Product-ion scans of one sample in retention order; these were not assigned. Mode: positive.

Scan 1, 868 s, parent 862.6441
m/z (Th) | I(rel)
252.270 | 7
264.270 | 100
265.272 | 19
282.281 | 14
490.497 | 4
502.499 | 7
520.508 | 34
521.511 | 10
844.612 | 5

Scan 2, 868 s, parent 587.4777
m/z (Th) | I(rel)
93.072 | 13
95.084 | 11
105.066 | 9
107.088 | 11
109.101 | 17
121.101 | 14
123.119 | 16
133.101 | 19
135.118 | 17
145.100 | 12
147.084 | 9
147.118 | 14
149.133 | 10
159.121 | 15
161.130 | 17
163.149 | 13
175.148 | 13
187.150 | 21
233.188 | 10
241.196 | 12
243.210 | 11
259.211 | 9
261.225 | 10
309.245 | 20
313.261 | 11
335.260 | 16
337.265 | 11
393.973 | 9
455.994 | 9
475.995 | 11
513.431 | 12
514.437 | 9
558.017 | 100
559.028 | 9
569.460 | 26
570.456 | 20

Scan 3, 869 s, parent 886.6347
m/z (Th) | I(rel)
341.286 | 10
342.284 | 4
357.280 | 16
358.285 | 6
400.163 | 4
493.318 | 4
494.327 | 100
495.258 | 4
495.331 | 36
496.332 | 10
771.502 | 7
850.597 | 4
884.608 | 55

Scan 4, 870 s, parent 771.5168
m/z (Th) | I(rel)
109.102 | 4
184.074 | 14
185.044 | 4
309.244 | 11
310.250 | 5
335.260 | 4
491.264 | 7
493.278 | 100
494.281 | 24
495.277 | 6
519.294 | 55
520.294 | 15
521.297 | 4

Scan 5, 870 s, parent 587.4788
m/z (Th) | I(rel)
93.071 | 29
95.085 | 47
107.086 | 33
109.102 | 43
119.087 | 26
121.102 | 51
123.117 | 38
133.102 | 34
135.118 | 61
145.103 | 45
147.119 | 50
149.133 | 44
159.120 | 34
161.134 | 41
163.149 | 25
173.133 | 59
175.149 | 47
187.150 | 30
189.165 | 26
205.194 | 29
215.181 | 27
217.196 | 25
233.193 | 41
235.208 | 26
243.211 | 23
259.207 | 35
261.223 | 67
307.230 | 24
309.243 | 100
335.258 | 70
337.273 | 32
495.417 | 49
513.430 | 28
558.015 | 47
569.458 | 75
570.454 | 28

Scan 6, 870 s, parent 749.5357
m/z (Th) | I(rel)
95.084 | 12
105.072 | 7
107.087 | 12
109.104 | 9
121.103 | 9
123.120 | 8
131.087 | 13
133.102 | 20
135.117 | 10
145.064 | 7
147.116 | 7
159.120 | 7
161.137 | 9
179.146 | 8
197.138 | 7
217.195 | 16
233.191 | 7
243.211 | 11
259.204 | 11
261.222 | 23
301.215 | 11
307.221 | 10
309.242 | 100
310.249 | 21
317.252 | 11
335.179 | 7
335.260 | 53
337.281 | 11
345.246 | 7
355.264 | 16
361.237 | 7
569.452 | 12
570.468 | 8
587.463 | 20
588.477 | 7
709.385 | 7

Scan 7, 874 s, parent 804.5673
m/z (Th) | I(rel)
146.982 | 14
184.075 | 100
621.483 | 16
622.493 | 4
745.485 | 5
804.563 | 7

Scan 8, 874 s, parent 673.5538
m/z (Th) | I(rel)
125.098 | 5
145.101 | 9
149.133 | 7
161.132 | 4
163.150 | 6
184.075 | 4
189.163 | 4
199.149 | 5
213.166 | 5
215.180 | 7
223.154 | 4
227.144 | 16
233.153 | 4
245.156 | 25
246.158 | 5
255.170 | 5
259.171 | 5
265.254 | 4
309.210 | 4
309.260 | 55
310.260 | 9
319.241 | 6
337.253 | 39
338.259 | 16
355.263 | 100
356.269 | 31
357.277 | 9
373.269 | 5

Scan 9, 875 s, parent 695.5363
m/z (Th) | I(rel)
111.071 | 30
147.123 | 31
149.135 | 31
162.915 | 30
262.258 | 47
263.254 | 33
323.256 | 42
337.241 | 30
337.280 | 55
351.190 | 32
395.244 | 59
552.543 | 60
571.473 | 100
597.473 | 32
693.433 | 41
693.504 | 38

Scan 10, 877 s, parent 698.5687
m/z (Th) | I(rel)
184.073 | 9
250.253 | 7
256.265 | 4
262.254 | 100
263.253 | 15
280.264 | 15
281.269 | 5
337.278 | 4
500.492 | 4
518.494 | 8
571.467 | 8
695.522 | 15
696.530 | 15

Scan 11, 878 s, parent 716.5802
m/z (Th) | I(rel)
91.050 | 5
95.086 | 9
125.024 | 6
135.117 | 8
175.151 | 10
179.180 | 6
184.073 | 63
247.244 | 7
262.255 | 8
264.263 | 23
265.278 | 5
272.239 | 5
272.264 | 20
282.277 | 34
295.172 | 6
313.151 | 6
402.262 | 7
414.301 | 9
518.492 | 10
519.489 | 13
536.434 | 5
536.504 | 100
537.513 | 24
538.509 | 12
554.515 | 22
555.524 | 7
589.483 | 8
593.460 | 5
603.486 | 5
603.535 | 7

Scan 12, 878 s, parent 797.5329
m/z (Th) | I(rel)
121.103 | 5
184.075 | 11
335.259 | 10
519.292 | 100
520.296 | 40
521.298 | 5

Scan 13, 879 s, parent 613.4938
m/z (Th) | I(rel)
95.086 | 37
107.088 | 25
109.103 | 50
121.103 | 43
133.103 | 28
135.118 | 40
145.104 | 42
147.119 | 29
149.136 | 45
159.116 | 45
161.134 | 41
173.133 | 50
175.142 | 20
177.169 | 19
187.149 | 57
189.168 | 27
199.147 | 19
215.183 | 20
243.212 | 19
259.208 | 51
261.221 | 87
262.226 | 28
263.243 | 26
273.224 | 29
299.237 | 23
301.254 | 21
333.233 | 20
335.259 | 100
336.263 | 32
337.276 | 40
503.371 | 21
521.438 | 36
522.440 | 19
539.446 | 25
595.472 | 58
596.477 | 22

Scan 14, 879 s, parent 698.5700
m/z (Th) | I(rel)
250.254 | 7
262.254 | 100
263.257 | 19
280.264 | 15
518.493 | 8

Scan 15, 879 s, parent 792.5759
m/z (Th) | I(rel)
121.104 | 4
135.117 | 6
145.105 | 5
147.116 | 8
149.133 | 10
159.117 | 4
163.151 | 7
175.150 | 4
184.074 | 20
243.211 | 7
259.207 | 8
261.221 | 26
334.250 | 4
335.259 | 100
336.258 | 19
337.269 | 10
519.293 | 11
595.476 | 13

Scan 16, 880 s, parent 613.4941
m/z (Th) | I(rel)
95.086 | 28
107.086 | 26
109.102 | 27
119.087 | 28
121.103 | 36
131.088 | 22
133.102 | 30
135.118 | 40
145.102 | 23
147.118 | 45
149.133 | 35
159.117 | 28
161.134 | 31
163.150 | 17
173.134 | 39
175.150 | 20
185.133 | 22
187.150 | 27
189.166 | 18
199.148 | 14
201.165 | 23
231.213 | 14
241.195 | 19
243.213 | 17
259.206 | 35
261.223 | 62
262.225 | 14
333.241 | 23
335.258 | 100
336.261 | 16
337.272 | 45
521.433 | 28
522.439 | 15
539.443 | 20
595.472 | 47
596.474 | 21

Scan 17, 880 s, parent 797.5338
m/z (Th) | I(rel)
335.258 | 10
497.311 | 4
519.293 | 100
520.297 | 27
521.301 | 5

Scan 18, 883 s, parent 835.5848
m/z (Th) | I(rel)
95.084 | 6
107.087 | 6
109.100 | 5
135.115 | 5
137.132 | 5
145.103 | 9
147.114 | 4
149.133 | 4
151.150 | 5
173.135 | 6
179.181 | 6
184.075 | 59
188.157 | 4
243.216 | 8
244.221 | 4
261.222 | 25
263.237 | 7
289.229 | 5
293.231 | 4
315.237 | 5
333.248 | 9
335.215 | 5
335.261 | 100
336.271 | 5
337.273 | 15
353.290 | 5
375.129 | 7
377.137 | 4
505.211 | 4
595.462 | 8
596.477 | 10
613.478 | 10
614.498 | 6

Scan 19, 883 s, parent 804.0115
m/z (Th) | I(rel)
93.069 | 5
95.086 | 7
117.074 | 5
133.101 | 9
135.121 | 6
145.050 | 9
146.982 | 26
184.074 | 100
185.073 | 8
215.148 | 6
233.083 | 6
261.224 | 14
313.279 | 5
332.163 | 6
333.157 | 7
335.160 | 7
335.259 | 13
336.266 | 12
357.244 | 8
409.185 | 10
414.265 | 7
478.322 | 5
497.253 | 6
497.307 | 19
498.305 | 9
520.298 | 9
521.317 | 6
522.318 | 5
571.244 | 7
599.502 | 6
621.483 | 44
622.400 | 5
622.492 | 12
745.481 | 26
800.520 | 25
801.534 | 15

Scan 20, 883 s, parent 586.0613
m/z (Th) | I(rel)
147.118 | 6
165.090 | 5
183.961 | 5
269.939 | 13
287.952 | 7
323.263 | 6
393.973 | 9
411.972 | 7
413.975 | 9
414.011 | 6
455.951 | 6
455.991 | 6
475.418 | 5
475.994 | 30
494.007 | 9
557.930 | 9
558.018 | 100
559.027 | 20
586.066 | 20

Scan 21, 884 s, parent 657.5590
m/z (Th) | I(rel)
95.086 | 4
107.087 | 6
109.102 | 7
125.095 | 4
133.102 | 4
135.119 | 7
147.118 | 5
149.133 | 9
161.135 | 6
175.151 | 8
177.164 | 10
187.147 | 4
189.171 | 5
195.137 | 4
201.162 | 8
209.189 | 4
215.184 | 8
229.200 | 4
235.172 | 5
243.220 | 7
247.174 | 8
247.242 | 8
248.174 | 5
249.184 | 5
261.183 | 13
262.188 | 5
265.253 | 8
283.269 | 5
335.261 | 5
357.280 | 100
358.285 | 24
359.293 | 4

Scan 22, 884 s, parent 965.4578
m/z (Th) | I(rel)
519.292 | 14
797.433 | 6
797.514 | 100
798.448 | 6
798.512 | 41
799.509 | 7
799.598 | 5

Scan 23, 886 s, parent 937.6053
m/z (Th) | I(rel)
131.074 | 17
165.076 | 17
313.281 | 23
315.282 | 18
336.274 | 18
532.061 | 17
554.380 | 18
648.442 | 19
659.357 | 52
660.352 | 44
681.351 | 36
682.351 | 18
775.550 | 19
797.448 | 17
797.504 | 100
798.528 | 31

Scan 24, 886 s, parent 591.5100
m/z (Th) | I(rel)
93.073 | 6
107.089 | 6
109.102 | 9
119.087 | 7
131.085 | 7
133.105 | 13
145.103 | 10
147.123 | 7
149.134 | 10
159.123 | 6
161.133 | 5
162.140 | 8
163.153 | 7
165.125 | 6
173.132 | 11
187.146 | 9
199.151 | 6
219.170 | 7
233.230 | 6
239.233 | 6
243.208 | 11
249.184 | 6
257.248 | 12
261.198 | 8
261.224 | 26
262.225 | 13
310.316 | 7
313.274 | 100
314.278 | 19
335.257 | 50
336.258 | 7
337.265 | 7
573.495 | 8
574.491 | 6
589.380 | 6
589.453 | 7

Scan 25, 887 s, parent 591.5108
m/z (Th) | I(rel)
95.087 | 6
107.085 | 6
109.103 | 11
121.102 | 10
123.119 | 9
131.088 | 6
133.104 | 5
135.117 | 11
137.135 | 5
145.105 | 4
147.118 | 7
149.133 | 13
159.118 | 10
163.150 | 4
187.151 | 8
239.239 | 12
240.243 | 5
243.213 | 17
257.249 | 5
261.222 | 45
262.227 | 9
313.275 | 100
314.277 | 19
317.247 | 7
335.258 | 62
336.262 | 10
573.440 | 4
573.493 | 12
574.492 | 5

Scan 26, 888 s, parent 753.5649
m/z (Th) | I(rel)
95.088 | 7
109.102 | 6
131.085 | 6
135.118 | 7
159.117 | 4
184.077 | 6
239.239 | 6
243.212 | 8
257.251 | 5
261.222 | 22
262.224 | 8
313.273 | 100
314.279 | 18
335.260 | 31
336.259 | 10
369.247 | 5
573.488 | 9
709.380 | 14
710.376 | 13
711.375 | 11
712.377 | 8

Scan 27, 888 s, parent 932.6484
m/z (Th) | I(rel)
135.117 | 6
145.054 | 5
239.236 | 8
243.209 | 7
261.224 | 33
262.227 | 7
313.275 | 100
314.279 | 19
317.256 | 5
335.199 | 6
335.259 | 68
336.259 | 16
337.264 | 7
573.485 | 26
574.485 | 9
575.494 | 4
591.493 | 9
659.369 | 8
681.341 | 5

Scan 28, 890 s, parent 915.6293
m/z (Th) | I(rel)
121.104 | 5
147.117 | 6
159.117 | 5
161.137 | 6
163.151 | 11
173.138 | 7
187.112 | 6
233.223 | 8
239.239 | 13
241.194 | 5
243.213 | 20
261.221 | 55
262.219 | 10
263.237 | 6
301.219 | 8
310.125 | 4
313.270 | 96
314.279 | 29
315.284 | 5
317.244 | 8
328.239 | 7
335.259 | 100
336.258 | 21
337.261 | 5
369.239 | 11
387.260 | 11
443.284 | 5
479.301 | 10
499.447 | 5
573.495 | 10
574.495 | 5
591.482 | 5
592.499 | 6
735.556 | 6

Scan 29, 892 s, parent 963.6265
m/z (Th) | I(rel)
175.134 | 29
337.264 | 26
521.293 | 26
683.363 | 100
684.361 | 59
801.552 | 33

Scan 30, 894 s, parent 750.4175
m/z (Th) | I(rel)
149.000 | 10
149.139 | 7
184.074 | 7
191.176 | 5
237.109 | 5
261.224 | 4
313.271 | 13
342.278 | 13
361.274 | 6
373.292 | 5
575.494 | 4
617.469 | 6
709.224 | 4
709.376 | 100
710.275 | 6
710.380 | 54
711.379 | 71
712.385 | 26
750.414 | 5

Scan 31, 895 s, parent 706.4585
m/z (Th) | I(rel)
133.105 | 7
134.984 | 50
150.141 | 4
184.076 | 100
185.074 | 6
261.224 | 4
263.235 | 5
337.283 | 6
357.059 | 5
427.219 | 5
451.218 | 4
566.549 | 8
571.467 | 6
572.467 | 7
573.491 | 6
574.489 | 6
575.485 | 6
593.449 | 32
594.450 | 14
595.466 | 18
596.469 | 7
597.490 | 7

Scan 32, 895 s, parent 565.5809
m/z (Th) | I(rel)
264.270 | 10
281.297 | 25
282.279 | 100
283.281 | 38
284.288 | 5
295.143 | 4
299.306 | 19
300.311 | 8
309.328 | 11
310.309 | 76
311.311 | 26
327.341 | 13

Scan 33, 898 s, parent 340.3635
m/z (Th) | I(rel)
83.087 | 45
88.073 | 49
97.066 | 100
111.085 | 37
121.104 | 75
130.120 | 45
137.102 | 36
200.207 | 36
242.253 | 49
256.268 | 74

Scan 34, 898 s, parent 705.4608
m/z (Th) | I(rel)
134.983 | 35
169.024 | 4
184.074 | 100
185.082 | 7
239.234 | 5
427.224 | 8
451.233 | 5
571.475 | 11
573.490 | 11
577.509 | 6
593.458 | 21
594.455 | 19
595.470 | 13
596.463 | 10
597.466 | 5
702.565 | 4
705.458 | 8

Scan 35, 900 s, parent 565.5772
m/z (Th) | I(rel)
281.296 | 15
282.280 | 100
283.282 | 19
299.309 | 13
300.311 | 6
309.328 | 12
310.310 | 85
311.315 | 15
327.339 | 18
565.572 | 4

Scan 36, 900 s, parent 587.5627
m/z (Th) | I(rel)
250.977 | 8
313.282 | 8
393.975 | 16
413.934 | 9
413.981 | 10
455.992 | 30
475.996 | 20
557.879 | 11
558.015 | 100
559.021 | 21
585.229 | 8
585.489 | 9
586.047 | 28

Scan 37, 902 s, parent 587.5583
m/z (Th) | I(rel)
142.010 | 6
259.208 | 7
284.811 | 9
311.268 | 6
393.980 | 12
455.996 | 13
475.999 | 20
496.020 | 6
558.016 | 100
559.015 | 10
586.051 | 18

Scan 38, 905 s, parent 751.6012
m/z (Th) | I(rel)
109.103 | 6
161.140 | 4
195.142 | 6
215.183 | 5
221.154 | 6
243.183 | 5
244.167 | 4
247.170 | 8
321.253 | 8
339.270 | 7
341.301 | 5
345.163 | 4
347.181 | 4
357.280 | 100
358.283 | 28
625.435 | 5
693.358 | 7
709.294 | 6
709.380 | 90
710.297 | 5
710.384 | 52
711.379 | 77
712.381 | 30

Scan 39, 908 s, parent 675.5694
m/z (Th) | I(rel)
135.117 | 5
147.118 | 5
149.134 | 6
161.135 | 5
163.149 | 7
175.150 | 5
181.124 | 6
189.163 | 4
193.124 | 4
195.141 | 6
201.166 | 4
207.139 | 5
215.180 | 6
221.154 | 7
243.212 | 4
247.170 | 8
247.243 | 7
261.185 | 11
265.256 | 9
275.201 | 5
283.262 | 7
311.275 | 6
321.257 | 4
339.267 | 11
357.279 | 100
358.282 | 29

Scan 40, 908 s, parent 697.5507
m/z (Th) | I(rel)
93.069 | 9
97.065 | 9
113.003 | 9
123.117 | 17
135.121 | 11
151.114 | 11
161.138 | 12
183.039 | 13
184.077 | 28
187.146 | 11
215.178 | 23
243.175 | 10
261.231 | 14
271.203 | 15
285.260 | 10
306.209 | 9
321.239 | 12
323.255 | 100
339.263 | 13
397.267 | 22
401.271 | 11
414.302 | 39
415.303 | 10
416.299 | 9
417.207 | 10
571.468 | 18
573.482 | 20
574.497 | 17
695.506 | 11

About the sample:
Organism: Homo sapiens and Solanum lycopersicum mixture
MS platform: maXis
Preparation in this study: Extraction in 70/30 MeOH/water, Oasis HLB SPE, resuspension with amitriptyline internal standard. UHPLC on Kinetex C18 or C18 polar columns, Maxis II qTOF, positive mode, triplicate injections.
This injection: material: mixture of human serum (NIST SRM 1950), human fecal extracts and tomato seedling extract; serum percent: 20; extract: 70/30 methanol/water, SPE Oasis HLB
Data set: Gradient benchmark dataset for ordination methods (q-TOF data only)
